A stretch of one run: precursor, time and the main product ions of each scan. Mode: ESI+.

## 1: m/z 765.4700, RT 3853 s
407.444 = 100%
748.245 = 96%
409.498 = 58%
408.473 = 49%
324.098 = 25%
580.638 = 23%
322.084 = 21%
390.423 = 20%
323.077 = 15%
746.992 = 13%
619.592 = 10%
641.777 = 9%
579.717 = 8%
709.580 = 7%
294.295 = 6%
748.904 = 5%
406.217 = 5%
730.852 = 5%
492.523 = 5%
667.443 = 4%

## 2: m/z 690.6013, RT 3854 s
673.666 = 100%
341.335 = 18%
655.670 = 16%
389.341 = 12%
672.976 = 9%
315.294 = 5%

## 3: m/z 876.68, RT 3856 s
184.028 = 100%
526.315 = 15%
817.678 = 15%
590.472 = 7%
858.662 = 6%
691.739 = 6%
735.657 = 6%
816.716 = 4%

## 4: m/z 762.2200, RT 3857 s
184.046 = 100%
620.644 = 76%
507.093 = 73%
283.056 = 73%
505.144 = 65%
621.658 = 57%
506.146 = 49%
281.055 = 45%
431.125 = 42%
282.029 = 39%
433.059 = 32%
504.154 = 23%
577.505 = 22%
432.087 = 22%
745.053 = 20%
357.031 = 18%
284.034 = 18%
430.149 = 18%
285.123 = 14%
429.119 = 13%
343.027 = 13%
503.109 = 13%

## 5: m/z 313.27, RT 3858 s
257.259 = 100%
239.221 = 80%
95.073 = 34%
109.074 = 28%
123.130 = 27%
81.048 = 26%
97.113 = 15%
137.078 = 15%
295.249 = 12%
85.105 = 11%
111.140 = 7%
71.090 = 7%
165.208 = 5%
69.098 = 5%
281.231 = 5%
67.055 = 5%
99.139 = 4%

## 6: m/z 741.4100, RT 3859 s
723.811 = 100%
724.463 = 88%
365.443 = 87%
468.497 = 64%
467.442 = 61%
723.043 = 57%
347.405 = 31%
366.381 = 31%
342.059 = 20%
552.624 = 19%
683.968 = 15%
685.719 = 13%
551.672 = 12%
681.708 = 12%
454.554 = 12%
609.778 = 10%
705.912 = 10%
682.774 = 10%
615.699 = 10%
453.455 = 9%
340.113 = 9%
348.349 = 9%

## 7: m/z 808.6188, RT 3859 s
184.073 = 100%
361.273 = 100%
448.354 = 46%
350.377 = 26%
203.179 = 19%
119.085 = 14%
389.304 = 13%
133.101 = 11%
129.054 = 11%
95.085 = 10%
121.101 = 10%
91.054 = 9%
269.225 = 9%
107.085 = 8%
93.069 = 8%
105.069 = 8%
131.085 = 7%
157.101 = 6%
147.116 = 6%
109.101 = 6%
117.069 = 5%
171.116 = 5%

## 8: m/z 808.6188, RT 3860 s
448.352 = 100%
361.238 = 17%
790.658 = 13%
420.328 = 6%
667.686 = 4%

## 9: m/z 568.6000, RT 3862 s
268.290 = 100%
267.286 = 88%
550.659 = 49%
296.358 = 32%
300.353 = 28%
551.625 = 24%
312.358 = 23%
269.300 = 20%
301.356 = 18%
549.695 = 15%
522.662 = 9%
505.651 = 5%

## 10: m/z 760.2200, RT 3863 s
184.073 = 100%
281.050 = 87%
149.044 = 72%
299.061 = 56%
341.017 = 51%
221.084 = 46%
283.048 = 42%
417.034 = 39%
343.015 = 38%
359.027 = 32%
355.069 = 31%
282.051 = 30%
415.035 = 29%
225.042 = 27%
357.067 = 27%
342.017 = 27%
147.065 = 27%
301.058 = 25%
361.026 = 25%
416.036 = 22%
300.060 = 19%
360.028 = 19%

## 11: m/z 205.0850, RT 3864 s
139.876 = 100%

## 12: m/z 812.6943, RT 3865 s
794.750 = 100%
671.713 = 30%
632.707 = 18%
511.457 = 12%
627.696 = 10%
184.097 = 7%
650.700 = 7%
777.806 = 6%
393.372 = 6%
392.366 = 5%

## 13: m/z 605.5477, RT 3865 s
605.550 = 100%
95.085 = 52%
109.101 = 41%
97.101 = 30%
123.116 = 23%
135.117 = 19%
121.101 = 18%
265.252 = 16%
111.116 = 16%
149.132 = 11%
137.132 = 10%
247.241 = 8%
267.268 = 7%
165.163 = 6%
107.085 = 5%
93.069 = 5%
163.148 = 4%
125.132 = 4%
293.283 = 4%
191.179 = 2%
177.163 = 2%
179.178 = 2%

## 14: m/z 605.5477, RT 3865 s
265.266 = 100%
587.633 = 73%
341.277 = 37%
267.278 = 37%
293.298 = 30%
321.252 = 23%
247.233 = 20%
531.551 = 17%
586.644 = 15%
135.087 = 11%
569.631 = 11%
239.214 = 10%
151.131 = 10%
588.728 = 10%
349.330 = 10%
561.721 = 9%
137.101 = 8%
249.315 = 7%
549.619 = 7%
275.263 = 7%
545.584 = 6%
165.205 = 6%

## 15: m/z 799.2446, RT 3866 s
739.644 = 100%
184.047 = 78%
657.643 = 77%
781.743 = 60%
658.646 = 50%
740.724 = 43%
780.746 = 30%
615.733 = 15%
616.728 = 11%
643.661 = 9%
741.837 = 8%
404.166 = 7%
738.842 = 7%
782.612 = 6%
763.880 = 6%
755.754 = 6%
378.360 = 6%
472.366 = 5%
185.139 = 5%
617.644 = 4%
406.307 = 4%

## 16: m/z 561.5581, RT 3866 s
109.101 = 100%
137.132 = 94%
123.116 = 89%
95.085 = 65%
151.148 = 48%
111.116 = 44%
97.101 = 44%
183.137 = 38%
165.163 = 33%
179.179 = 29%
543.549 = 24%
165.127 = 22%
113.059 = 21%
207.174 = 20%
141.091 = 17%
179.142 = 16%
125.132 = 16%
163.148 = 16%
249.221 = 16%
137.096 = 16%
135.116 = 15%
121.101 = 15%

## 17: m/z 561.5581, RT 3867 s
543.562 = 100%
477.488 = 15%
379.361 = 15%
421.443 = 14%
393.360 = 14%
407.364 = 13%
365.347 = 12%
463.444 = 12%
351.344 = 12%
337.353 = 11%
449.416 = 11%
491.481 = 10%
525.582 = 10%
323.285 = 10%
309.237 = 8%
295.255 = 8%
505.552 = 8%
281.260 = 7%
267.194 = 6%
459.525 = 5%
165.154 = 5%
515.590 = 5%

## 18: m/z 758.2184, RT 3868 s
281.050 = 100%
341.017 = 72%
299.061 = 67%
415.036 = 56%
149.045 = 54%
355.069 = 47%
359.028 = 47%
221.084 = 46%
225.043 = 24%
147.065 = 20%
429.088 = 17%
344.976 = 14%
239.094 = 14%
326.965 = 12%
285.009 = 10%
207.032 = 10%
475.002 = 7%
266.998 = 7%
167.055 = 6%
400.985 = 6%
295.103 = 4%

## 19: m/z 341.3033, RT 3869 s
341.304 = 100%
285.278 = 9%
95.085 = 8%
109.101 = 5%
97.101 = 4%
324.986 = 4%
123.116 = 3%
267.267 = 2%
111.116 = 2%
137.132 = 1%
103.075 = 1%
249.258 = 1%
151.148 = 1%
125.132 = 1%

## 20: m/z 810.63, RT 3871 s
392.311 = 100%
419.361 = 45%
669.621 = 38%
792.705 = 23%
474.343 = 19%
472.346 = 11%
498.397 = 10%
390.338 = 5%
418.325 = 5%
446.338 = 5%
294.296 = 5%

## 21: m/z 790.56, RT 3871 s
184.073 = 100%
283.262 = 27%
185.076 = 10%
605.548 = 9%

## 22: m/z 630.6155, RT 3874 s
612.681 = 100%
264.305 = 65%
600.691 = 15%
282.317 = 6%

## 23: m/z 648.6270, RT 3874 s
630.711 = 100%
631.629 = 9%
612.707 = 6%

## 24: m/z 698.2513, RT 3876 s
221.084 = 100%
225.042 = 60%
149.045 = 53%
222.084 = 42%
281.050 = 37%
295.102 = 29%
239.094 = 29%
207.032 = 25%
282.051 = 24%
299.061 = 23%
226.043 = 22%
296.103 = 21%
147.065 = 20%
300.062 = 16%
240.095 = 12%
370.122 = 12%
369.121 = 9%
208.032 = 8%
150.044 = 8%
356.069 = 6%
355.069 = 6%
167.055 = 5%

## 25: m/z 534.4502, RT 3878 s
516.604 = 100%
268.309 = 70%
517.456 = 24%
476.568 = 19%
408.379 = 13%
499.598 = 11%
492.682 = 11%
450.506 = 10%
498.448 = 9%
515.795 = 8%
366.413 = 8%
502.541 = 7%
458.499 = 6%
296.298 = 6%
490.743 = 5%

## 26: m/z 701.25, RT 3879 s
221.084 = 100%
149.044 = 68%
225.042 = 67%
222.084 = 60%
223.080 = 50%
226.042 = 35%
281.050 = 29%
282.051 = 28%
207.032 = 28%
283.048 = 27%
239.094 = 27%
227.039 = 24%
147.065 = 22%
295.102 = 21%
151.041 = 19%
300.061 = 19%
299.061 = 19%
296.101 = 18%
240.095 = 17%
150.043 = 16%
297.100 = 16%
208.032 = 15%

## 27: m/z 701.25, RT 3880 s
683.999 = 100%
370.139 = 27%
371.129 = 27%
297.077 = 26%
221.100 = 24%
372.104 = 21%
222.083 = 21%
296.098 = 20%
295.119 = 18%
223.062 = 17%
369.131 = 14%
298.114 = 10%
446.112 = 10%
682.603 = 10%
444.235 = 7%
445.208 = 6%
309.340 = 6%
224.106 = 5%
643.692 = 5%
206.982 = 4%
281.135 = 4%
684.754 = 4%

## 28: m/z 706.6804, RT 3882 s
648.617 = 100%
688.759 = 82%
184.080 = 73%
580.399 = 62%
689.710 = 53%
630.615 = 48%
579.435 = 20%
671.712 = 18%
565.711 = 15%
601.635 = 13%
646.642 = 11%
670.841 = 11%
687.902 = 9%
650.548 = 9%
409.321 = 9%
649.586 = 7%
407.479 = 6%
632.462 = 6%
643.816 = 5%
435.437 = 5%
672.647 = 4%
517.627 = 4%

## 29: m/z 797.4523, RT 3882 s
184.073 = 100%
264.268 = 22%
265.271 = 20%
266.274 = 6%
185.076 = 4%

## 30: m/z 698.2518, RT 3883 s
221.084 = 100%
225.042 = 55%
149.044 = 43%
281.050 = 41%
295.102 = 34%
239.094 = 28%
299.061 = 26%
207.032 = 24%
147.065 = 16%
369.121 = 14%
355.069 = 9%
167.055 = 5%
209.011 = 4%

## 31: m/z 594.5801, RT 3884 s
310.310 = 100%
328.320 = 35%
267.267 = 6%
295.299 = 5%
311.293 = 4%

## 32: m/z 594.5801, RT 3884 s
310.343 = 100%
328.328 = 33%

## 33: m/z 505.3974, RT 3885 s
487.548 = 100%
283.348 = 30%
449.476 = 14%
123.140 = 12%
435.443 = 10%
299.338 = 10%
469.668 = 10%
137.142 = 10%
298.334 = 10%
281.289 = 9%
458.468 = 9%
263.302 = 7%
219.130 = 7%
125.085 = 7%
235.273 = 6%
445.368 = 5%
239.249 = 5%
165.188 = 5%
266.289 = 4%
253.082 = 4%

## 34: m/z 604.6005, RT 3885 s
586.611 = 100%
264.297 = 83%
574.616 = 16%
282.275 = 7%
340.397 = 5%

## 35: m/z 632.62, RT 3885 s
265.271 = 100%
264.268 = 87%
266.275 = 26%
283.282 = 22%
282.279 = 20%
253.272 = 13%
252.268 = 12%
284.285 = 6%
95.085 = 5%

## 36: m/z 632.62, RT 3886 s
613.639 = 100%
614.595 = 82%
265.277 = 51%
264.303 = 49%
601.677 = 14%
266.269 = 11%
602.650 = 11%
282.296 = 7%
283.286 = 6%

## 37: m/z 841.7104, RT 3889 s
184.042 = 100%
823.798 = 35%
656.638 = 15%
717.651 = 5%

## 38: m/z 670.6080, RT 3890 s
670.608 = 100%
558.413 = 11%
614.476 = 3%
502.351 = 3%
557.410 = 2%
501.348 = 1%

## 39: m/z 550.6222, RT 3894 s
300.326 = 100%

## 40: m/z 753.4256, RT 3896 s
379.394 = 100%
361.400 = 40%
340.016 = 27%
380.301 = 27%
736.458 = 16%
362.356 = 11%
735.726 = 5%
737.436 = 5%
697.566 = 4%

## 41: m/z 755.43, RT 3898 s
738.316 = 100%
379.367 = 78%
380.398 = 46%
361.396 = 27%
342.003 = 23%
363.423 = 23%
340.004 = 8%
341.135 = 8%
736.676 = 5%

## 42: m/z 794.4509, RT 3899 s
653.724 = 100%
614.702 = 51%
184.021 = 36%
495.539 = 33%
264.273 = 29%
751.582 = 27%
521.413 = 27%
776.826 = 26%
549.485 = 22%
577.616 = 20%
368.446 = 17%
467.247 = 16%
632.679 = 14%
609.691 = 13%
777.856 = 12%
775.707 = 12%
313.218 = 9%
738.773 = 9%
759.519 = 9%
607.690 = 9%
493.497 = 8%
735.677 = 8%

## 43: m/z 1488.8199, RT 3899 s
1471.442 = 100%
621.723 = 43%
900.036 = 29%
882.949 = 23%
1123.052 = 19%
855.809 = 19%
889.611 = 16%
1044.826 = 14%
1301.548 = 14%
1298.313 = 14%
1452.381 = 12%
1224.288 = 12%
886.672 = 11%
914.898 = 10%
1116.039 = 9%
732.790 = 9%
878.522 = 8%
875.568 = 7%
847.782 = 7%
1445.129 = 7%
864.707 = 6%
888.753 = 6%

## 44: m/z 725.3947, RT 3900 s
669.580 = 100%
351.350 = 22%
708.474 = 12%
707.831 = 11%
613.504 = 9%
333.331 = 6%
339.967 = 6%

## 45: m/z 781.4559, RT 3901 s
640.715 = 100%
639.699 = 52%
763.774 = 14%
392.311 = 9%
764.575 = 8%
656.769 = 6%
762.785 = 6%
393.294 = 5%

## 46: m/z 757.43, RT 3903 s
381.364 = 100%
739.835 = 59%
740.496 = 43%
380.363 = 37%
379.333 = 33%
363.374 = 26%
382.434 = 22%
362.341 = 21%
738.768 = 15%
342.020 = 14%
343.166 = 9%
361.427 = 8%
697.562 = 6%
340.045 = 5%
344.043 = 5%
616.698 = 5%
365.404 = 5%
699.880 = 4%

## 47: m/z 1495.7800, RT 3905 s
1478.235 = 100%
875.687 = 89%
872.118 = 55%
897.705 = 54%
1135.795 = 51%
1410.261 = 50%
1428.797 = 45%
597.619 = 43%
887.787 = 38%
599.526 = 37%
1383.290 = 34%
885.269 = 34%
857.553 = 34%
1458.977 = 34%
1396.016 = 33%
1259.329 = 30%
935.776 = 30%
894.879 = 29%
601.679 = 29%
899.407 = 28%
768.292 = 26%
1420.457 = 24%

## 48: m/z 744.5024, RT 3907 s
726.677 = 100%
603.682 = 96%
184.100 = 30%
727.625 = 11%
684.717 = 9%
708.863 = 7%
686.847 = 7%
516.702 = 7%
714.832 = 6%
378.385 = 6%
604.642 = 5%
474.459 = 5%
517.697 = 5%
685.736 = 4%
688.752 = 4%

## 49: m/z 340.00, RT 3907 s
340.004 = 100%
276.042 = 23%
130.991 = 14%
196.983 = 5%
218.985 = 4%
104.016 = 2%
121.019 = 2%
216.989 = 1%
263.010 = 1%
124.022 = 1%
91.008 = 1%
168.988 = 1%

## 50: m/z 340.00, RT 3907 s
275.992 = 100%
262.980 = 24%
218.984 = 18%
104.054 = 17%
131.056 = 9%
197.022 = 6%

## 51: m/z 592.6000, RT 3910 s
575.623 = 100%
574.696 = 38%
564.690 = 22%
557.569 = 7%
565.677 = 6%
536.617 = 6%
560.663 = 5%

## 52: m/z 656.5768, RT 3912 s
439.446 = 100%
638.702 = 24%
467.480 = 15%
411.412 = 13%
262.318 = 8%

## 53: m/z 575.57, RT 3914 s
557.610 = 100%
365.360 = 20%
393.351 = 18%
323.320 = 18%
309.247 = 18%
407.357 = 17%
379.357 = 17%
449.454 = 17%
351.331 = 16%
281.279 = 15%
337.330 = 15%
295.245 = 14%
267.251 = 14%
435.424 = 14%
491.528 = 14%
519.523 = 13%
239.181 = 12%
253.227 = 11%
421.384 = 10%
505.490 = 9%
539.652 = 9%
463.457 = 9%

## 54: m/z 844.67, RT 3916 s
184.028 = 100%
659.587 = 89%
826.870 = 12%
785.642 = 5%

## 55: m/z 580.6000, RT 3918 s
545.576 = 100%
563.588 = 36%
562.638 = 15%
527.553 = 11%
313.331 = 6%
167.154 = 6%
534.622 = 5%

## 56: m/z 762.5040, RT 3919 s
184.097 = 100%
577.561 = 66%
744.833 = 25%
745.772 = 18%
727.854 = 14%
621.694 = 11%
743.903 = 10%
702.758 = 10%
701.836 = 7%
185.042 = 6%
393.386 = 5%
505.252 = 4%

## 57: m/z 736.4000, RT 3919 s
184.073 = 100%
185.076 = 23%
255.156 = 13%
186.078 = 10%
197.115 = 4%

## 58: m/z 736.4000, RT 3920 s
718.760 = 100%
701.699 = 75%
719.756 = 55%
717.742 = 46%
184.051 = 45%
551.455 = 21%
367.398 = 19%
255.147 = 16%
678.762 = 13%
185.102 = 13%
700.664 = 11%
680.580 = 9%
676.775 = 9%
619.433 = 8%
297.251 = 8%
381.459 = 7%
563.704 = 6%
673.738 = 6%
692.606 = 6%
662.718 = 6%
595.565 = 6%
704.582 = 6%

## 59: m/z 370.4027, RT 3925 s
370.404 = 100%
216.242 = 27%
352.415 = 10%
314.315 = 4%
353.397 = 2%
300.332 = 2%
282.341 = 2%

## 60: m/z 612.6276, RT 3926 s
262.277 = 100%
594.622 = 11%
595.543 = 8%
368.390 = 8%
264.275 = 7%
357.095 = 6%
356.209 = 4%

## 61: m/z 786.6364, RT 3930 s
313.273 = 100%
395.351 = 71%
184.073 = 42%
474.370 = 17%
423.382 = 13%
392.292 = 12%
376.393 = 7%
294.315 = 5%
95.085 = 4%
257.247 = 4%

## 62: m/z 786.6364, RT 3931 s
474.371 = 100%
392.288 = 57%
768.689 = 21%
395.352 = 17%
313.278 = 9%
364.245 = 8%
645.604 = 5%

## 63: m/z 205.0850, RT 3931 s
135.117 = 100%
174.828 = 92%

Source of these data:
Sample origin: Homo sapiens
Instrument: LTQ Orbitrap Velos
Study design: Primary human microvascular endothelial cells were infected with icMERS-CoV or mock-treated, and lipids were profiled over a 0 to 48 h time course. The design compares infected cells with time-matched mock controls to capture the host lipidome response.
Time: 24 h
Treatment: icMERS-CoV infection
Extract: MPLEx chloroform phase (lipids)
Material: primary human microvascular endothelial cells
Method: lipidomics, positive mode, HSS T3 column, LTQ Orbitrap Velos
Study: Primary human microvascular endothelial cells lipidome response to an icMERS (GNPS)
